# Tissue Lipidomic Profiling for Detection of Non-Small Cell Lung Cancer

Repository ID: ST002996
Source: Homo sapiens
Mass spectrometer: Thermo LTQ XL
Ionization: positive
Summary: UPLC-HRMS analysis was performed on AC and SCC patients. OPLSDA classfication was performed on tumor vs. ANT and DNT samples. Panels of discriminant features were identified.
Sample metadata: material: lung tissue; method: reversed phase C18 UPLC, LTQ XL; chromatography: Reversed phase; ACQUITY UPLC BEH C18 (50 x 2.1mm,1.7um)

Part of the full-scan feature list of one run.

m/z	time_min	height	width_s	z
151.0963	12.89	7.2e5	8	-
102.1272	12.91	3.2e5	6	-
168.1230	12.97	8.2e5	11	-
102.1272	13.02	2.8e5	7	-
772.5860	13.06	4.9e5	14	1
776.6173	13.11	5.2e5	25	1
102.1272	13.12	2.7e5	5	-
746.5716	13.14	1.1e7	16	1
662.5726	13.15	9.7e5	15	1
168.1231	13.17	7.5e5	7	-
1492.1339	13.17	7.3e5	11	1
151.0963	13.28	7.2e5	8	-
102.1272	13.28	3.2e5	9	-
168.1229	13.31	8.6e5	16	-
758.2234	13.35	1.6e6	15	1
824.6541	13.37	1.4e6	21	1
102.1272	13.40	3.3e5	4	-
844.6078	13.42	9.2e5	15	1
151.0963	13.45	7.3e5	11	-
102.1272	13.45	3.3e5	9	1
429.4050	13.56	6.1e5	99	-
848.6530	13.56	4.4e5	17	1
102.1272	13.57	3.1e5	11	-
818.5918	13.61	8.2e5	15	1
800.6730	13.64	7.3e5	17	1
646.5769	13.64	3.1e5	15	1
746.6046	13.67	3.9e5	15	1
780.5921	13.73	7.5e6	14	1
813.6852	13.73	7.8e5	16	1
168.1230	13.75	7.9e5	4	-
772.6227	13.76	4.8e5	15	1
102.1272	13.76	3.0e5	5	-
831.6962	13.78	1.2e6	16	1
776.6176	13.81	3.9e5	13	1
773.6542	13.87	8.6e5	14	-
874.6682	13.87	3.4e5	9	1
802.6321	13.89	4.5e5	18	1
121.1219	13.93	2.4e5	6	-
866.6639	13.95	5.3e5	10	1
850.6704	13.99	4.6e6	13	1
